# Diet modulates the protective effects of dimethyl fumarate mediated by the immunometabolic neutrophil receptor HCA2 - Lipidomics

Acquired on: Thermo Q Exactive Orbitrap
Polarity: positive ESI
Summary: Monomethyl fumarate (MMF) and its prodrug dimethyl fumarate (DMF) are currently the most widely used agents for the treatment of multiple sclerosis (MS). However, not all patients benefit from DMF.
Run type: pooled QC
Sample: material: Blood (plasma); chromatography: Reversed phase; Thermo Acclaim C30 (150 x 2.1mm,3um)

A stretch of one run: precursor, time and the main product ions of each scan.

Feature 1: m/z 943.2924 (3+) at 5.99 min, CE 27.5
strong (>30%): 309.280
medium (5-30%): 1034.281 700.473 507.941 506.713 419.230 354.801 310.283 307.264
weak (<5%): 647.590 265.534 254.510 216.240 212.758

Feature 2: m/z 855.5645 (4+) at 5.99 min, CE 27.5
strong (>30%): 309.280
medium (5-30%): 3251.837 2212.238 1831.624 1650.589 1472.564 980.422 895.807 648.180 310.283
weak (<5%): 406.245 397.038 353.032 309.314 244.504

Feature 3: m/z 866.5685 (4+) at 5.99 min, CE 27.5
strong (>30%): 309.279
medium (5-30%): 1794.640 1592.494 362.330 310.284

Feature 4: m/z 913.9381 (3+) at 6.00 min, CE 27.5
strong (>30%): 309.280
medium (5-30%): 2481.343 1019.973 725.922 683.329 601.695 408.342 310.282 307.266 191.531
weak (<5%): 193.102

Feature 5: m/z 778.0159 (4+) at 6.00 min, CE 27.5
strong (>30%): 309.280
medium (5-30%): 1716.570 966.204 499.244 389.894 370.015 340.040 310.282

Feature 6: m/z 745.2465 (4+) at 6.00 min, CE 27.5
strong (>30%): 309.280
medium (5-30%): 2187.658 1823.845 1598.269 1047.982 720.960 508.010 332.818 231.346 210.632

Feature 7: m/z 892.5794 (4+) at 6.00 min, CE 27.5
strong (>30%): 309.279
medium (5-30%): 2853.085 1300.750 844.368 830.866 546.539 439.337 423.681 363.411 353.095 310.285 307.426

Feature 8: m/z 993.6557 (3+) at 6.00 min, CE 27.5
strong (>30%): 309.279 283.264
medium (5-30%): 2430.565 1514.938 867.043 422.398 310.285 270.441 247.178

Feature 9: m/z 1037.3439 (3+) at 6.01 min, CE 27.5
strong (>30%): 2633.810 2184.082 2152.279 1332.103 1243.250 1172.110 1168.611 1125.111 1029.599 1003.696 310.285 309.279
medium (5-30%): 1540.256 1278.970 765.945 704.556 693.024 666.667 615.505 615.406 505.762 440.810 420.751 347.574

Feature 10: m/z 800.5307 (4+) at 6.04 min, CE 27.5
strong (>30%): 309.280
medium (5-30%): 3164.704 782.580 429.019 310.283 283.263
weak (<5%): 307.008 283.176 237.959

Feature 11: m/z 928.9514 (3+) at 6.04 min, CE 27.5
strong (>30%): 309.279
medium (5-30%): 1763.907 687.895 310.284
weak (<5%): 283.178

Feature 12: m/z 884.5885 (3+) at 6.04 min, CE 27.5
strong (>30%): 309.280
medium (5-30%): 2529.986 1014.715 919.444 427.982 325.989 314.235 310.281 303.025

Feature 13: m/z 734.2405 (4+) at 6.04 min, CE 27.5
strong (>30%): 803.059 309.279
medium (5-30%): 266.499 255.492 225.908

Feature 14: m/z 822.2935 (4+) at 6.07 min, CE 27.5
strong (>30%): 309.279
medium (5-30%): 2195.084 1687.156 1253.155 1009.712 891.548 701.320 639.501 310.283
weak (<5%): 399.342 315.031 307.267 292.871

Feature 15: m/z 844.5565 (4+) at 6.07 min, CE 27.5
strong (>30%): 309.279
medium (5-30%): 844.551 785.477 701.331 661.484 635.053 310.283 239.151
weak (<5%): 459.184 382.748 257.788

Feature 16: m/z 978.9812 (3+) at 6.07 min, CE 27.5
strong (>30%): 309.280 283.263
medium (5-30%): 1633.955 508.025 310.284 307.028

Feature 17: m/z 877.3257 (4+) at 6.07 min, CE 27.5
strong (>30%): 309.280
medium (5-30%): 614.866 501.196 480.981 428.746 411.596 310.283 278.398 240.482

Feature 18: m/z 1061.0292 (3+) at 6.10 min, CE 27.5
strong (>30%): 309.280
medium (5-30%): 2285.608 1553.126 1302.814 310.284 303.494

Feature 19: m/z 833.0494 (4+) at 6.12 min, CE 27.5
strong (>30%): 309.280
medium (5-30%): 3050.219 2596.137 2335.830 2023.069 1611.728 1222.423 926.864 699.261 335.621 310.284 272.219

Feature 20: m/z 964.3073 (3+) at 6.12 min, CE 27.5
strong (>30%): 309.279 283.264
medium (5-30%): 922.433 845.091 766.631 317.178 270.728 218.469 210.580 201.193

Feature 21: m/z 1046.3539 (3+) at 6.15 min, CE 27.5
strong (>30%): 309.280
medium (5-30%): 3068.720 1255.972 1250.583 1035.216 1008.825 591.839 338.508 310.283 269.148 268.554
weak (<5%): 218.596

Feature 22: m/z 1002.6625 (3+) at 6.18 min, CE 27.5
strong (>30%): 309.280
medium (5-30%): 310.282
weak (<5%): 2206.705 2070.884 1911.419 1380.422 1143.438 1112.576 467.407 219.124

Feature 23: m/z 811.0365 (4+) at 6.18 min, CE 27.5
strong (>30%): 309.279
medium (5-30%): 2123.886 1662.838 1481.924 681.973 310.283
weak (<5%): 399.905 377.204 317.590 283.263 283.177

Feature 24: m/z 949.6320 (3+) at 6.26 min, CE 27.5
strong (>30%): 309.280 283.264
medium (5-30%): 1664.525 1256.440 339.607

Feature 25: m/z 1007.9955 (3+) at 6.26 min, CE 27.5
strong (>30%): 2204.277 2121.435 1624.263 895.558 750.237 689.487 512.252 309.279
medium (5-30%): 484.713 317.807 241.077 215.045 214.207 210.424

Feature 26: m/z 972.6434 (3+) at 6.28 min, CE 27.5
strong (>30%): 309.280
medium (5-30%): 310.282
weak (<5%): 1277.140 916.406 375.207 304.811 283.176 221.138

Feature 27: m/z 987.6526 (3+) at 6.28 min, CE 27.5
strong (>30%): 309.280
medium (5-30%): 310.282
weak (<5%): 2607.612 782.834 689.059 686.773 466.566 395.125 319.856 309.314 262.153

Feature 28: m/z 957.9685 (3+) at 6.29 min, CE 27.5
strong (>30%): 309.280
medium (5-30%): 310.283
weak (<5%): 2430.783 956.366 618.433 548.759 375.204 353.306 329.262 311.291 284.406 265.255 243.123 225.211 221.138

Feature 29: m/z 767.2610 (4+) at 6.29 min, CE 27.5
strong (>30%): 309.279
medium (5-30%): 2447.748 1992.844 1896.646 728.273 687.180 632.997 593.954 337.914 331.812 314.797 310.282

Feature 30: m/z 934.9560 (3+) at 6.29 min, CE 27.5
strong (>30%): 309.280 283.263
medium (5-30%): 2471.242 1381.582 1363.617 688.291 615.864 423.606 387.127 319.738 242.203 195.899
